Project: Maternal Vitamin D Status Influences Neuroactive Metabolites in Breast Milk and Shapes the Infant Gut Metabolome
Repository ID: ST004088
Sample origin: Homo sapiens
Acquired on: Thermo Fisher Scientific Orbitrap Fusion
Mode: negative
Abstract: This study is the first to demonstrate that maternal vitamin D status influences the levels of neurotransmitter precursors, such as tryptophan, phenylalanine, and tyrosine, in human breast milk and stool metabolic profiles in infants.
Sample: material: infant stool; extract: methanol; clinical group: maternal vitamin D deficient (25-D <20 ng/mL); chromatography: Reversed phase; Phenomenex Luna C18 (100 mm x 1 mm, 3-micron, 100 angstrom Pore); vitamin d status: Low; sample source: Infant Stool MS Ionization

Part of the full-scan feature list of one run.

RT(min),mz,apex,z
37.30,158.0823,2.0e5,-
37.37,145.9308,2.5e5,-
37.41,158.0823,2.0e5,-
37.44,116.9284,2.0e5,-
37.47,190.9285,1.5e5,-
37.48,145.9307,2.3e5,-
37.60,116.9285,1.8e5,-
37.65,158.0823,2.0e5,-
37.68,197.8080,4.1e5,1
37.68,195.8110,3.0e5,-
37.70,225.8973,2.5e5,1
37.70,205.8397,2.0e5,-
37.71,207.8367,2.0e5,1
37.71,199.8051,1.9e5,-
37.74,158.0823,1.9e5,-
37.82,158.0823,2.0e5,-
37.84,145.9308,2.0e5,-
37.84,207.9311,1.6e5,-
37.86,145.9307,1.9e5,-
37.86,207.9312,1.5e5,-
37.91,116.9284,1.8e5,-
37.94,158.0823,2.0e5,-
38.00,241.8990,2.0e5,1
38.00,252.9163,1.6e5,-
38.05,158.0823,1.9e5,-
38.05,145.9307,1.7e5,-
38.11,158.0823,2.1e5,-
38.11,145.9307,1.7e5,-
38.11,190.9285,1.5e5,-
38.14,116.9284,1.6e5,-
38.23,158.0823,1.9e5,-
38.23,145.9308,1.6e5,-
38.23,116.9284,1.5e5,-
38.26,158.0823,1.9e5,-
38.28,190.9285,1.5e5,-
38.31,158.0823,2.0e5,-
38.31,116.9284,1.5e5,-
38.33,145.9307,1.6e5,-
38.38,158.0823,1.9e5,-
38.47,116.9284,1.4e5,-
38.50,158.0823,1.9e5,-
38.58,158.0823,2.0e5,-
38.64,190.9285,1.5e5,-
38.67,190.9285,1.4e5,-
38.78,135.9709,1.8e5,-
38.78,190.9285,1.5e5,-
38.81,158.0823,1.9e5,-
38.86,158.0823,1.8e5,-
38.93,158.0823,1.8e5,-
38.96,158.0823,1.8e5,-
38.96,190.9285,1.5e5,-
39.04,190.9285,1.5e5,-
39.11,158.0823,1.8e5,-
39.14,190.9285,1.5e5,-
39.15,158.0823,1.9e5,-
39.20,158.0823,1.7e5,-
39.24,158.0823,1.8e5,-
39.28,158.0823,1.8e5,-
39.43,158.0823,1.8e5,-
